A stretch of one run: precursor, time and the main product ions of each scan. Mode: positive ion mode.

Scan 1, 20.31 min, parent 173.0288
101.0599	1
111.0443	2
116.9663	4
130.9821	10
131.0858	5
141.0029	1
144.9978	11
145.1015	3
155.0709	3
156.9978	7
159.0135	100
171.0131	1
173.0292	30

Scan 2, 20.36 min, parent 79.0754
61.0109	34
62.0187	9
62.9901	4
63.9979	100

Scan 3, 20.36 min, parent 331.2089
62.9819	1
95.0857	1
109.1014	1
123.1168	1
133.1013	1
147.1172	1
161.1330	1
299.1991	1
313.2157	1
313.2533	1
331.2090	100

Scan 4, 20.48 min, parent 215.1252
57.0702	1
65.0319	1
67.9402	1
69.0698	1
81.0631	1
95.0858	1
145.1014	2
154.9545	1
159.0809	1
159.1173	2
169.1012	1
169.8750	1
173.1328	2
187.1124	1
187.1486	1
197.0966	1
197.1324	1
208.8115	1
208.8213	2
215.1257	100

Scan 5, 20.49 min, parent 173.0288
111.0443	2
116.9664	5
126.9873	1
130.9820	10
131.0857	4
141.0025	1
144.9977	12
145.1013	2
154.9820	2
155.0704	2
156.9977	7
159.0134	100
173.0291	27

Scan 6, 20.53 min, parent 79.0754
61.0108	34
62.0186	8
62.9901	4
63.9979	100

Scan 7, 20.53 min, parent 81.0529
53.0389	1
54.0422	1
63.0066	9
64.0145	2
64.9858	1
65.9937	24
79.0543	3
81.0529	100

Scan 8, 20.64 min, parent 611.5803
59.0494	1
255.2319	6
256.2353	5
283.2632	100
284.2666	88
311.2945	6
312.2979	6
611.5807	5

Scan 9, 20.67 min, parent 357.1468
62.9818	1
81.0702	1
93.0700	1
95.0857	2
112.1382	1
118.9009	1
134.8801	1
142.9389	3
158.1789	1
228.9427	1
232.0360	1
243.2092	1
290.9910	1
310.0153	1
325.2142	3
339.2292	2
357.1474	100

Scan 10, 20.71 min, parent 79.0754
61.0108	34
62.0187	8
62.9901	3
63.9979	100

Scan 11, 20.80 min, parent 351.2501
60.0848	3
62.9817	3
89.0598	7
98.1224	3
183.8801	3
314.2707	3
319.2246	6
351.2510	100

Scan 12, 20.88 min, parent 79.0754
61.0109	34
62.0187	9
62.9901	4
63.9979	100

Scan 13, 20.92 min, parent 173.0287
80.9453	1
111.0443	2
116.9664	5
129.0547	1
130.9820	10
131.0859	2
144.9978	10
145.1016	1
154.9820	1
155.0706	2
156.9978	5
158.9768	1
159.0134	100
171.0136	1
173.0292	29

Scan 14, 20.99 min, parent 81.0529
53.0389	1
54.0422	1
63.0066	7
64.0145	2
64.9858	1
65.9937	19
79.0543	2
81.0529	100

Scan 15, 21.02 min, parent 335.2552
62.9820	4
81.0701	4
89.0598	4
109.1013	5
135.1175	4
138.0481	3
191.0312	4
208.9702	8
252.2715	4
291.2294	13
303.2297	7
335.2578	100

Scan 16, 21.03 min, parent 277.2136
55.0545	2
59.0501	1
62.0217	1
69.0700	3
83.0857	3
83.9720	1
93.0702	1
95.0856	2
97.1013	4
147.9948	1
155.0855	4
169.1012	2
181.1015	100
193.1018	7
195.1171	5
207.1171	38
207.2400	6
208.0887	1
221.1325	8
235.1697	2
277.2144	4

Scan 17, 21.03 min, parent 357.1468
62.9820	2
80.0194	1
84.0208	1
145.1015	1
168.1720	1
194.0916	2
243.9586	1
287.0106	1
325.0839	2
325.2006	2
343.2119	1
357.1476	100

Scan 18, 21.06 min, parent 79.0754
61.0108	33
62.0186	8
62.9901	3
63.9979	100

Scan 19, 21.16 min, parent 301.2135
62.9819	23
70.0404	19
70.0661	21
71.0856	24
108.0588	24
150.9920	19
155.1284	20
167.9581	19
173.1595	23
208.0403	57
208.0509	20
250.8845	23
252.8690	26
301.2155	100

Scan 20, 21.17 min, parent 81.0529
54.0422	1
63.0067	7
64.0145	2
64.9859	1
65.9937	20
79.0543	2
81.0530	100

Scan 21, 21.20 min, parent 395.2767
62.9821	6
89.0598	7
128.0656	3
203.0196	3
208.9703	6
313.3292	5
327.1001	15
338.2121	3
348.1094	3
349.2415	3
395.2778	100

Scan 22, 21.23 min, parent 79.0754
61.0109	34
62.0187	9
62.9901	4
63.9979	100

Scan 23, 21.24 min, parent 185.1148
129.0186	5
143.0857	7
157.1015	14
185.1153	100

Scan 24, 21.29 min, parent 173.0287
80.9452	1
101.0598	1
111.0443	2
116.9663	4
130.9820	9
131.0857	2
141.0023	1
144.9977	10
145.1017	1
154.9819	1
155.0706	2
156.9977	6
159.0134	100
173.0291	27

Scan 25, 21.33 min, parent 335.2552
53.0675	5
62.9819	9
89.0598	6
110.0448	5
155.1025	5
177.0525	6
255.8368	6
308.6819	7
335.2564	100

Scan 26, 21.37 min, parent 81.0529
53.0389	1
54.0422	1
63.0066	7
64.0145	2
64.9858	1
65.9937	20
79.0544	2
81.0529	100

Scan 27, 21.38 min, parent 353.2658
62.9819	4
80.9479	7
82.9544	3
90.9768	6
110.0151	3
114.9128	3
142.9385	4
208.9036	7
285.1424	3
308.2944	6
335.1648	4
353.2663	100

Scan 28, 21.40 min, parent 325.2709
62.9819	3
76.0114	2
81.0701	2
86.0965	4
92.9626	2
142.9388	4
223.0760	2
233.9600	2
245.8885	2
248.0011	2
273.2791	2
311.1902	3
325.2715	100

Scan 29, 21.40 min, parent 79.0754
61.0109	34
62.0187	8
62.9901	4
63.9979	100

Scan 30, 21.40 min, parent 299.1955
62.9819	1
114.1400	1
207.1677	1
207.1764	6
299.1971	100

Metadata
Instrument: Q Exactive HF
Extract: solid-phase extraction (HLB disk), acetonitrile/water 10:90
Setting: river, Luxembourg monitoring
Method: LC-HRMS Q Exactive HF, positive mode
Material: river surface water
Title: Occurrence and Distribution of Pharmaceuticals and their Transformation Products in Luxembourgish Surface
